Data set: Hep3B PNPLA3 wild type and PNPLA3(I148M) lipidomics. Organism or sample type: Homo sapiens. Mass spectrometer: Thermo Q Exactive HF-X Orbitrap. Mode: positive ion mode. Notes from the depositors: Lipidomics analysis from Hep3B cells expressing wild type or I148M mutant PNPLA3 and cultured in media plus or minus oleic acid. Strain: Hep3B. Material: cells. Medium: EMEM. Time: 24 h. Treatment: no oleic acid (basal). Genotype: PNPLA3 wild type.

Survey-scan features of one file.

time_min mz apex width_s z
12.93 1578.1483 8.4e6 10 1
12.96 1536.1003 9.5e7 8 1
12.96 627.5344 6.7e7 9 1
12.97 768.5535 1.4e9 10 1
13.02 790.5622 2.4e7 15 1
13.05 794.5676 8.6e7 8 1
13.06 605.5500 1.2e7 11 1
13.11 748.5853 6.3e7 17 1
13.12 782.5674 2.2e7 28 1
13.19 744.5538 2.2e8 8 1
13.19 788.6068 5.2e7 22 -
13.19 603.5344 1.4e7 8 1
13.19 766.5355 7.4e6 10 1
13.25 789.6098 1.1e7 21 1
13.27 758.2217 1.0e7 15 1
13.28 808.5825 2.3e7 22 1
13.35 756.5530 1.2e7 10 1
13.35 776.5588 9.6e6 7 1
13.41 563.4645 1.5e7 6 1
13.41 1103.9398 8.5e6 6 1
13.50 639.4958 1.4e7 8 1
13.52 634.5404 1.6e7 7 1
13.52 1155.9713 7.2e6 7 1
13.54 589.4801 1.9e7 10 1
13.54 584.5247 1.4e7 9 1
13.55 660.5561 1.1e7 8 1
13.56 758.5694 1.3e7 14 1
13.56 610.5405 1.1e7 7 1
13.58 794.5691 1.7e7 10 1
13.58 615.4958 1.2e7 7 1
13.61 770.5694 8.4e7 8 1
13.63 800.6162 3.2e7 22 1
13.64 732.5537 2.9e7 13 1
13.67 774.6007 1.1e8 25 1
13.67 812.6162 1.0e8 19 1
13.67 796.5827 1.2e7 17 1
13.68 838.6315 2.1e7 21 1
13.70 834.5982 8.1e6 17 1
13.76 752.5590 1.6e7 8 1
13.84 588.5325 1.0e7 6 1
13.85 548.5400 1.3e7 6 1
13.85 566.5506 1.1e7 7 1
13.87 615.4958 1.7e7 6 1
13.87 610.5405 9.9e6 6 1
13.90 641.5114 8.4e6 8 1
14.02 746.6054 1.6e7 28 1
14.07 796.5849 3.1e7 8 1
14.13 770.5694 4.9e7 7 1
14.23 785.6528 2.9e7 14 1
14.23 610.5396 1.6e7 6 1
14.25 605.5840 8.7e6 5 1
14.26 822.5998 2.6e7 8 1
14.31 759.6373 5.4e7 21 1
14.31 720.5536 1.2e7 8 1
14.31 864.6472 9.4e6 23 1
14.32 772.5846 2.4e7 10 1
14.35 784.5831 1.6e7 20 1
14.37 762.6005 2.4e8 18 1
14.37 814.6316 8.2e7 20 1
14.41 811.6682 9.3e7 15 1
14.43 746.5694 2.2e8 8 1
14.43 605.5501 1.6e7 8 1
14.44 768.5515 8.9e6 10 1
14.46 788.6162 5.4e8 22 1
14.46 822.5997 1.8e7 7 -
14.50 832.2402 1.8e7 12 1
14.53 810.5981 3.7e7 27 1
14.63 796.5845 3.0e7 7 1
14.69 785.6532 5.7e7 18 1
14.89 1134.7876 8.6e6 7 1
15.06 799.6684 3.0e7 16 1
15.06 1160.0022 1.3e7 7 1
15.07 586.5402 3.7e7 6 1
15.07 591.4956 2.3e7 7 1
15.07 551.5031 2.1e7 6 1
15.09 313.2734 5.4e7 7 1
15.09 1181.0625 7.8e6 7 1
15.10 612.5559 6.5e7 7 1
15.10 577.5188 2.5e7 7 1
15.10 1108.7714 1.8e7 6 1
15.10 1186.0180 1.4e7 8 1
15.12 339.2891 3.4e7 8 1
15.12 617.5112 3.0e7 10 1
15.12 633.4852 9.1e6 10 1
15.13 638.5716 3.3e7 8 1
15.13 1212.0335 1.1e7 7 1
15.13 603.5344 8.2e6 7 1
15.16 643.5269 1.5e7 8 1
15.19 662.5718 3.5e7 6 1
15.21 667.5273 2.5e7 5 1
15.21 683.5011 9.4e6 5 1
15.41 773.6534 1.3e7 21 1
15.41 780.5900 1.0e7 6 1
15.52 906.2594 1.3e7 8 1
15.63 646.6133 2.4e7 5 1
15.63 668.5947 2.1e7 7 1
15.63 628.6027 2.0e7 6 1
15.66 799.6689 1.8e7 18 1
15.66 810.6818 1.6e7 5 1
15.76 835.6662 2.0e7 12 1
15.78 813.6845 2.3e8 15 1
15.78 774.6011 1.1e7 8 1
15.82 620.5976 2.0e7 6 1
15.84 602.5870 1.8e7 6 1
15.84 642.5794 1.3e7 6 1
15.85 784.6661 2.6e7 5 1
15.85 806.6482 8.4e6 5 1
15.85 766.6553 7.3e6 5 1
16.00 787.6688 1.1e8 21 1
16.02 809.6507 8.5e6 19 1
16.09 656.5951 7.2e6 6 1
16.12 824.6158 2.4e7 6 1
16.14 816.6477 1.5e7 27 1
16.14 790.6314 1.0e7 20 1
16.14 810.6838 7.2e6 6 1
16.28 815.6926 2.4e7 19 1
16.28 835.6661 8.6e6 15 1
16.30 813.6844 1.2e8 19 -
16.37 814.6875 6.3e7 19 -
16.43 1136.8032 2.7e7 6 1
16.48 579.5345 9.0e6 4 1
16.49 614.5717 1.8e7 4 1
16.49 619.5271 1.6e7 6 1
16.49 798.6816 1.0e7 5 1
16.49 341.3049 1.0e7 5 1
16.49 1216.0651 9.5e6 4 1
16.49 634.6132 9.4e6 5 1
16.49 616.6026 7.6e6 5 1
16.50 640.5872 1.3e7 5 1
16.52 645.5427 1.0e7 12 1
16.65 648.6288 5.7e7 5 1
16.65 630.6183 4.3e7 5 1
16.65 670.6106 3.4e7 6 1
16.65 692.6662 9.5e6 6 1
16.73 967.8801 1.6e7 7 1
16.80 801.6846 3.8e7 19 1
16.82 606.6182 1.1e7 5 1
16.83 622.6134 2.6e7 5 1
16.83 604.6028 2.2e7 5 1
16.83 644.5954 1.8e7 5 1
17.03 812.6974 6.0e7 5 1
17.03 794.6867 1.7e7 5 1
17.03 834.6791 1.4e7 5 1
17.06 648.6289 7.0e7 4 1
17.06 630.6184 5.1e7 6 1
17.06 692.6663 1.1e7 6 1
17.08 670.6107 3.5e7 6 1
17.08 841.7158 8.4e6 17 1
17.24 852.6466 1.8e7 6 1
17.29 967.8800 3.1e7 6 1
17.34 837.6817 1.4e7 11 1
17.35 815.7000 1.8e8 16 1
17.41 636.6288 1.3e7 8 1
17.41 618.6182 1.2e7 8 1
17.41 658.6113 1.0e7 8 1
17.45 1266.1311 1.2e7 5 1
17.87 650.6443 1.2e8 5 1
17.87 632.6339 9.1e7 5 1
17.87 672.6263 4.1e7 6 1
17.87 694.6817 1.1e7 6 1
18.14 812.6553 1.0e7 6 1
18.29 1414.9749 1.7e7 10 1
18.32 738.6606 9.3e6 9 1
18.39 1440.9903 2.4e7 10 1
18.48 882.7332 4.9e7 6 1
18.50 1467.0059 1.7e7 8 1
18.56 636.6652 1.3e7 5 1
18.56 764.6761 9.4e6 21 1
18.62 1390.9754 7.8e6 12 1
18.63 678.6759 8.5e6 7 1
18.69 1416.9902 2.9e7 10 1
18.70 866.7232 1.8e7 7 1
18.70 790.6917 1.4e7 9 1
18.72 840.7074 2.1e7 5 1
18.78 1443.0059 4.8e7 9 1
18.82 892.7388 7.5e6 12 -
18.85 942.7545 9.8e6 5 1
18.88 1469.0214 3.3e7 10 1
18.94 842.7228 1.7e7 9 1
18.96 816.7070 2.5e7 6 1
18.99 790.6917 1.1e7 6 1
19.03 792.7072 1.4e8 17 1
19.03 797.6624 1.4e7 18 1
19.03 521.4562 1.1e7 7 1
19.05 766.6917 2.0e8 6 1
19.05 740.6760 8.6e7 5 1
19.05 771.6468 1.9e7 8 1
19.05 495.4406 1.3e7 5 1
19.05 745.6288 7.5e6 5 1
19.08 968.7700 1.2e7 4 1
19.08 918.7541 1.1e7 5 1
19.09 1419.0054 1.4e7 13 1
19.15 1445.0210 4.3e7 10 1
19.16 842.7228 5.0e7 4 1
19.18 868.7384 5.4e7 6 1
19.24 1471.0367 4.5e7 10 1
19.25 880.7173 1.4e8 5 1
19.25 863.6909 4.4e7 5 1
19.25 907.7277 1.7e7 5 1
19.25 885.6726 1.0e7 5 1
19.28 944.7698 2.4e7 5 1
19.31 970.7853 1.2e7 7 1
19.34 844.7384 7.1e7 10 1
19.36 818.7228 9.0e7 10 1
19.36 806.7229 5.2e7 9 1
19.36 920.7696 4.7e7 7 1
19.36 823.6783 7.2e6 26 1
19.37 894.7541 1.6e8 6 1
19.37 868.7385 1.6e8 4 1
19.37 780.7071 7.2e7 6 1
19.37 899.7094 1.1e7 8 1
19.39 754.6915 2.0e7 5 1
19.39 873.6935 1.0e7 5 1
19.46 946.7852 1.6e7 13 1
19.48 832.7384 2.0e7 18 1
19.48 882.7542 1.1e7 6 1
19.57 1447.0359 1.3e7 9 1
19.58 870.7540 1.7e8 6 1
19.58 844.7383 1.3e8 5 1
19.58 896.7695 9.7e7 7 1
19.58 875.7092 1.4e7 7 1
19.58 849.6938 1.1e7 4 1
19.58 1473.0504 9.8e6 9 1
19.58 924.7887 8.9e6 9 -
19.58 901.7246 7.5e6 7 1
19.63 825.6937 2.2e7 18 1
19.64 575.5029 2.7e7 5 1
19.64 1623.4434 2.3e7 8 1
19.64 876.7638 1.1e7 15 1
19.65 820.7382 7.9e8 11 1
19.65 549.4873 5.6e7 8 1
19.65 521.4561 4.3e7 7 1
19.67 794.7228 1.2e9 6 1
19.67 1571.4122 5.3e7 5 1
19.67 1597.4281 3.9e7 5 1
19.67 799.6778 2.2e7 9 1
19.67 908.7696 1.2e7 5 1
19.67 850.7472 1.1e7 8 1
19.68 523.4720 4.7e7 5 1
19.68 1545.3966 3.1e7 4 1
19.68 577.5186 1.8e7 6 1
19.68 882.7543 8.0e6 5 1
19.70 768.7071 4.7e8 5 1
19.70 495.4403 4.5e7 6 1
19.70 547.4716 1.5e7 11 1
19.70 1519.3803 8.7e6 4 1
19.71 551.5031 1.8e7 5 1
19.71 773.6624 1.2e7 6 1
19.71 824.7347 7.6e6 3 1
19.74 922.7850 5.1e7 6 1
19.74 1649.4583 8.2e6 6 1
19.76 846.7539 3.7e8 17 1
19.76 841.6678 7.2e6 18 -
19.77 896.7694 1.8e8 5 1
19.80 870.7539 1.8e8 4 1
19.80 875.7090 8.2e6 5 1
19.82 998.8166 1.4e7 5 1
19.83 851.7095 1.4e7 12 1
19.84 782.7228 2.6e7 5 1
19.88 884.7697 2.6e7 11 1
19.88 910.7852 1.9e7 10 1
19.88 858.7545 1.5e7 5 1
19.88 877.7247 1.1e7 9 1
19.91 1423.0366 7.9e6 15 1
19.92 872.7692 2.3e8 16 1
19.92 948.8010 7.3e7 5 1
19.92 861.7727 7.1e7 13 1
19.92 839.7098 1.2e7 12 1
19.93 834.7542 3.2e8 7 1
19.93 927.7407 9.6e6 7 1
19.95 808.7385 3.5e8 6 1
19.95 922.7855 3.3e8 5 1
19.95 813.6936 1.3e7 8 1
19.95 563.5031 1.2e7 6 1
19.95 535.4716 1.1e7 7 1
19.95 561.4876 7.2e6 6 1
19.98 896.7698 3.9e8 5 1
19.98 782.7228 1.1e8 5 1
19.99 901.7253 1.4e7 5 1
20.01 886.7852 4.0e7 6 1
20.01 974.8166 2.0e7 5 1
20.01 1000.8321 7.8e6 7 1
20.04 860.7697 1.1e8 13 -
20.04 820.7383 5.8e7 5 1
20.04 865.7253 8.5e6 6 1
20.05 950.8163 6.1e7 9 1
20.10 924.8010 2.5e8 8 1
20.10 929.7560 1.4e7 6 1
20.11 903.7409 2.0e7 5 1
20.11 912.7999 9.4e6 6 1
20.11 954.8104 8.4e6 5 1
20.11 919.7151 7.7e6 5 1
20.13 898.7855 4.8e8 6 1
20.13 976.8319 1.7e7 4 1
20.14 872.7698 2.7e8 4 1
20.14 1755.5354 7.9e6 4 1
20.16 1729.5235 1.0e7 3 1
20.16 879.7398 9.3e6 4 1
20.17 874.7845 5.8e8 5 1
20.17 1705.5211 3.0e7 4 1
20.17 603.5341 2.7e7 4 1
20.17 1686.5549 1.5e7 4 1
20.17 1703.5051 7.6e6 5 1
20.19 829.7977 5.4e8 4 1
20.19 1660.5366 4.9e7 4 1
20.19 570.5467 3.8e7 4 1
20.19 828.7914 3.4e7 4 -
20.19 1642.5668 1.2e7 4 -
20.20 848.7696 1.7e9 7 1
20.20 1679.5063 6.9e7 5 1
20.20 575.5029 4.8e7 14 -
20.20 1634.5223 3.2e7 4 1
20.21 1653.4905 1.3e8 5 1
20.21 577.5186 7.7e7 6 1
20.24 822.7540 2.1e9 7 1
20.24 1627.4747 1.5e8 5 1
20.24 549.4873 1.3e8 7 1
20.24 523.4717 1.1e8 7 1
20.24 878.7796 8.7e6 10 1
20.24 815.8958 7.2e6 6 -
20.26 796.7384 1.1e9 5 1
20.26 1601.4590 1.1e8 5 1
20.26 551.5031 9.4e7 6 1
20.26 1575.4434 4.4e7 5 1
20.26 827.7095 1.8e7 10 1
20.28 950.8159 2.9e7 5 1
20.28 801.6936 1.1e7 5 1
20.29 874.7851 8.2e8 6 1
20.29 601.5183 1.3e7 7 1
20.30 924.8004 6.1e7 6 1
20.30 1731.5369 1.3e7 8 1
20.32 576.5061 1.9e7 14 -
20.33 853.7251 2.2e7 7 1
20.35 898.7849 5.3e7 5 1
20.35 938.8157 1.8e7 6 1
20.35 904.7938 1.2e7 7 1
20.39 900.8009 3.0e8 5 1
20.39 810.7541 8.0e7 5 1
20.39 912.8007 2.1e7 7 1
20.39 905.7559 9.4e6 5 1
20.41 879.7409 1.3e7 11 1
20.41 976.8323 7.8e6 8 1
20.42 888.8010 2.2e8 4 1
20.42 886.7850 1.5e7 4 1
20.44 1734.5572 8.4e6 3 1
20.44 1719.5377 7.3e6 10 1
20.45 862.7856 8.9e8 5 1
20.45 1707.5375 2.3e7 4 1
20.45 867.7406 2.2e7 5 1
20.45 589.5187 1.9e7 5 1
20.45 918.8107 1.1e7 6 1
20.45 578.5220 1.1e7 6 -
20.47 1681.5224 3.6e7 4 1
20.48 563.5030 5.0e7 6 1
20.48 950.8167 3.6e7 6 1
20.50 836.7699 1.0e9 6 1
20.50 1655.5063 3.2e7 5 1
20.50 841.7252 2.6e7 7 1
20.50 892.7945 1.2e7 6 1
20.51 537.4873 3.0e7 5 1
20.51 1629.4910 2.0e7 5 1
20.53 810.7541 4.1e8 5 1
20.53 924.8008 9.2e7 5 1
20.53 681.6502 1.4e7 323 -
20.53 815.7089 1.2e7 5 1
20.54 978.8477 1.0e8 5 1
20.54 1002.8481 7.6e6 5 1
20.57 952.8321 4.7e8 5 1
20.57 957.7870 1.6e7 5 1
20.60 926.8165 5.1e8 5 1
20.60 701.6186 3.9e7 28 1
20.60 931.7720 2.0e7 4 1
20.60 982.8412 7.6e6 4 -
20.62 369.3512 5.4e7 5 1
20.62 714.6178 5.3e7 4 1
20.62 914.8165 2.4e7 11 1
20.62 1411.2014 1.3e7 4 1
20.62 940.8304 7.3e6 6 1
20.63 907.7716 1.6e7 5 1
20.63 958.8417 8.3e6 4 1
20.65 902.8165 8.3e8 4 1
20.65 1787.5974 1.6e7 4 1
20.65 1574.3905 8.7e6 3 1
20.66 1761.5847 5.9e7 4 1
20.66 932.8250 1.2e7 4 1
20.68 876.8011 2.6e9 5 1
20.68 1735.5692 1.6e8 4 1
20.68 603.5343 7.1e7 6 1
20.68 900.8012 5.5e7 5 1
20.68 881.7563 2.6e7 4 1
20.68 1741.5214 8.4e6 3 1
20.69 869.2584 8.1e6 5 -
20.69 884.4425 7.7e6 5 -
20.71 1709.5538 2.2e8 4 1
20.72 850.7856 2.7e9 6 1
20.72 577.5187 2.1e8 7 1
20.72 855.7411 1.4e7 13 1
20.72 858.0887 9.3e6 5 -
20.74 1683.5383 3.0e8 4 1
20.74 843.5750 9.2e6 6 -
